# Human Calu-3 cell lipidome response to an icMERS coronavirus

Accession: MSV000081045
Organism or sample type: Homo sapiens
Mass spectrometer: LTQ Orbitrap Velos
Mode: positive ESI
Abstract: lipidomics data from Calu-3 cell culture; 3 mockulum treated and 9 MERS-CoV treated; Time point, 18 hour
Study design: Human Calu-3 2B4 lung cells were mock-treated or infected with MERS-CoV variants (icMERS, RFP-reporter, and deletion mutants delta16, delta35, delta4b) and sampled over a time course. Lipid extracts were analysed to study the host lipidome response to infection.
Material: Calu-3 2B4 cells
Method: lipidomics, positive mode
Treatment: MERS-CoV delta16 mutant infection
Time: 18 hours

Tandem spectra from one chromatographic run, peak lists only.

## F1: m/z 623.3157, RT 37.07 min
n	m/z	int
1	147.117	29
2	148.120	14
3	189.164	5
4	190.167	4
5	223.052	6
6	224.055	3
7	239.047	7
8	240.050	4
9	244.998	29
10	246.001	6
11	279.115	3
12	280.118	3
13	295.110	5
14	296.113	5
15	321.029	11
16	322.032	6
17	377.092	16
18	378.095	16
19	433.154	68
20	434.157	100
21	435.160	16
22	623.317	38

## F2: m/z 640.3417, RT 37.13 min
n	m/z	int
1	584.397	11
2	622.570	10
3	623.398	100
4	624.001	7

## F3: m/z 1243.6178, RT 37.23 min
n	m/z	int
1	509.940	8
2	621.399	63
3	622.412	100
4	623.423	59

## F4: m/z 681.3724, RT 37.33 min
n	m/z	int
1	561.442	4
2	583.524	3
3	621.383	100
4	622.423	38
5	624.488	4
6	636.606	3
7	663.662	8
8	664.504	5

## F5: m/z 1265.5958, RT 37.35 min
n	m/z	int
1	643.390	62
2	644.363	100
3	645.365	63

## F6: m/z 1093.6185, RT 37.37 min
n	m/z	int
1	249.106	8
2	305.154	10
3	361.203	46
4	417.332	35
5	473.317	100
6	621.405	40

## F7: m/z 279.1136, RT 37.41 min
n	m/z	int
1	148.976	4
2	159.083	6
3	187.052	12
4	192.988	7
5	205.023	23
6	213.122	3
7	215.062	55
8	221.065	4
9	222.974	100
10	225.062	6
11	261.145	8

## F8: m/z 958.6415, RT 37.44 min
n	m/z	int
1	215.143	8
2	223.052	15
3	243.174	4
4	271.204	12
5	279.114	18
6	335.176	20
7	433.154	12
8	453.121	27
9	509.185	100
10	565.246	22
11	621.309	97

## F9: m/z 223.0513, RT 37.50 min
n	m/z	int
1	123.963	4
2	141.086	9
3	143.074	7
4	147.044	4
5	149.023	4
6	156.876	13
7	159.030	69
8	163.125	3
9	165.132	5
10	177.056	7
11	179.184	5
12	183.011	15
13	187.129	6
14	195.111	4
15	205.008	100
16	207.102	4

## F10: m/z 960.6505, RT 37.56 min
n	m/z	int
1	621.356	40
2	622.342	100
3	623.319	87

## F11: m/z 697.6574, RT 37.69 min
n	m/z	int
1	184.127	12
2	323.243	7
3	340.041	5
4	360.715	9
5	442.426	7
6	512.587	6
7	518.658	7
8	567.468	5
9	577.586	11
10	597.225	6
11	599.548	100
12	600.571	21
13	612.510	6
14	613.279	8
15	621.496	11
16	622.462	27
17	623.492	5
18	637.561	21
19	638.568	16
20	642.475	9
21	643.148	7
22	653.741	7
23	655.477	55
24	656.696	8
25	679.646	24
26	680.558	21
27	681.547	14
28	689.542	11

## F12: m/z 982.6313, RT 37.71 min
n	m/z	int
1	251.248	7
2	349.005	3
3	502.546	3
4	513.319	7
5	604.354	10
6	614.750	8
7	621.518	4
8	643.404	17
9	644.351	76
10	645.501	100
11	700.345	8
12	727.773	8
13	813.537	7
14	824.308	9
15	840.032	8
16	891.489	6
17	895.224	8
18	897.619	30
19	920.901	6
20	922.158	9

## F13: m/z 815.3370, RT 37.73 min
n	m/z	int
1	183.965	5
2	194.924	100
3	461.259	7
4	630.616	14
5	643.390	13
6	695.470	12
7	755.624	6
8	797.752	6

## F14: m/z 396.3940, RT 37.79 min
n	m/z	int
1	141.070	4
2	143.085	4
3	147.021	3
4	159.080	13
5	175.015	6
6	195.057	4
7	205.041	7
8	223.052	100
9	239.047	4
10	241.062	23
11	284.332	4
12	378.371	3

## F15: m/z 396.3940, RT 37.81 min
n	m/z	int
1	130.071	5
2	135.148	4
3	152.136	5
4	159.135	6
5	166.108	4
6	186.083	4
7	190.910	4
8	215.158	5
9	222.973	97
10	236.147	7
11	241.003	7
12	282.229	7
13	291.219	13
14	296.318	5
15	306.324	4
16	309.176	6
17	324.346	7
18	336.361	22
19	337.333	5
20	341.002	5
21	352.347	5
22	353.388	9
23	354.389	11
24	360.268	7
25	362.390	4
26	368.449	12
27	378.365	100
28	379.263	36

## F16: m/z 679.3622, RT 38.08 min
n	m/z	int
1	164.998	14
2	184.077	27
3	229.106	13
4	335.404	12
5	353.295	20
6	371.331	12
7	373.060	12
8	379.286	22
9	422.456	16
10	449.955	16
11	481.354	14
12	485.494	15
13	547.446	12
14	554.735	13
15	563.673	15
16	564.780	11
17	581.624	14
18	618.465	23
19	619.390	29
20	620.797	31
21	621.438	59
22	622.400	13
23	637.365	27
24	651.523	25
25	660.810	38
26	661.657	100
27	662.657	70
28	664.625	13

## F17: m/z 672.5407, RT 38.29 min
n	m/z	int
1	363.287	3
2	475.437	40
3	500.673	4
4	501.449	5
5	518.612	4
6	560.437	100
7	561.441	3
8	612.549	22
9	613.470	12
10	655.514	5

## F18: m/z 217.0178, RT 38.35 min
n	m/z	int
1	95.098	3
2	121.092	5
3	129.006	5
4	133.079	4
5	155.048	25
6	157.138	84
7	158.066	15
8	161.097	4
9	173.049	100
10	175.181	6
11	175.961	16
12	199.236	59

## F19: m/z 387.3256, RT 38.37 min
n	m/z	int
1	173.093	15
2	201.090	100
3	202.080	6
4	219.168	11
5	327.097	4
6	331.313	3
7	341.372	4
8	369.380	17
9	370.425	12

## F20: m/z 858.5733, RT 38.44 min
n	m/z	int
1	184.100	32
2	208.020	16
3	311.243	13
4	420.124	12
5	516.630	30
6	534.671	16
7	598.464	14
8	608.516	12
9	622.815	19
10	639.076	14
11	651.661	11
12	655.820	12
13	659.705	42
14	673.697	100
15	686.423	8
16	718.441	18
17	739.687	21
18	742.860	25
19	768.081	16
20	769.664	27
21	771.622	31
22	774.308	18
23	795.930	14
24	798.683	9
25	799.773	31
26	840.711	53
27	841.733	22
28	849.688	8

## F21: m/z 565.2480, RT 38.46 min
n	m/z	int
1	215.159	3
2	271.185	7
3	279.199	4
4	335.203	16
5	371.172	6
6	453.284	9
7	507.516	8
8	509.253	100
9	546.799	4
10	547.658	18

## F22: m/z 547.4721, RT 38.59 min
n	m/z	int
1	121.103	6
2	135.043	20
3	137.072	7
4	149.076	12
5	163.191	10
6	177.078	14
7	219.220	33
8	237.134	100
9	238.215	16
10	245.235	9
11	293.185	15
12	319.217	6
13	339.228	8
14	405.299	6
15	436.337	6
16	451.001	9
17	461.863	11
18	463.239	6
19	464.516	7
20	471.341	5
21	473.548	22
22	487.209	19
23	489.457	23
24	490.387	7
25	512.280	14
26	529.537	61
27	530.526	32
28	547.480	88

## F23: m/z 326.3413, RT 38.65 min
n	m/z	int
1	121.022	5
2	126.149	6
3	128.913	8
4	150.141	5
5	151.177	3
6	170.201	4
7	175.141	3
8	183.105	5
9	196.126	9
10	223.150	9
11	225.169	4
12	241.041	6
13	250.930	100
14	251.889	9
15	264.994	3
16	266.214	15
17	267.269	15
18	268.199	4
19	280.227	6
20	290.230	5
21	291.188	17
22	298.333	10
23	308.304	84
24	317.221	7
25	318.279	8

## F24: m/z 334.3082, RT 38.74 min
n	m/z	int
1	83.019	4
2	94.980	5
3	96.988	6
4	98.015	10
5	111.109	4
6	137.054	14
7	151.119	14
8	164.924	9
9	166.096	14
10	171.947	7
11	178.110	10
12	179.205	9
13	234.221	4
14	249.876	13
15	260.055	7
16	269.241	8
17	270.267	15
18	273.176	6
19	274.184	25
20	276.234	10
21	277.111	13
22	285.178	30
23	306.329	26
24	316.296	100
25	317.367	34
26	318.344	16
27	320.343	8

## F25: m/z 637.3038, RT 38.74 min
n	m/z	int
1	393.085	6
2	525.180	23
3	581.242	100
4	637.305	29

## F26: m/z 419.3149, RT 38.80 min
n	m/z	int
1	71.078	10
2	85.004	23
3	113.018	7
4	126.998	77
5	141.017	9
6	148.929	10
7	261.123	11
8	275.019	100
9	289.121	13
10	293.105	43
11	307.207	3
12	401.385	4

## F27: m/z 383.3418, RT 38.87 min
n	m/z	int
1	105.044	5
2	123.056	5
3	136.947	9
4	195.244	5
5	212.126	6
6	215.204	5
7	239.123	5
8	253.292	12
9	267.147	7
10	269.300	9
11	271.216	17
12	275.168	10
13	281.162	11
14	285.256	5
15	289.289	7
16	295.235	6
17	301.230	14
18	309.295	14
19	311.350	16
20	321.288	5
21	323.349	48
22	327.218	7
23	338.141	5
24	340.811	8
25	347.383	22
26	365.430	100
27	366.325	11
28	376.260	6

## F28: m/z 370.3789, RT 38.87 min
n	m/z	int
1	116.968	11
2	128.953	6
3	195.036	100
4	268.950	7
5	300.326	8
6	310.997	8
7	329.006	8
8	342.370	3
9	352.357	80

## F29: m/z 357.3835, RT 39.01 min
n	m/z	int
1	100.879	5
2	136.999	6
3	163.162	5
4	189.149	5
5	203.260	7
6	205.184	7
7	211.249	5
8	223.104	13
9	225.109	8
10	231.114	7
11	245.192	7
12	247.253	4
13	265.296	5
14	268.333	4
15	270.220	3
16	297.249	14
17	299.357	20
18	300.324	7
19	309.355	8
20	311.353	11
21	321.370	4
22	327.752	10
23	332.066	5
24	339.349	100
25	340.259	33
26	357.379	17

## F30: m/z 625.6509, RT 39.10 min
n	m/z	int
1	312.326	50
2	313.329	100
3	314.332	50
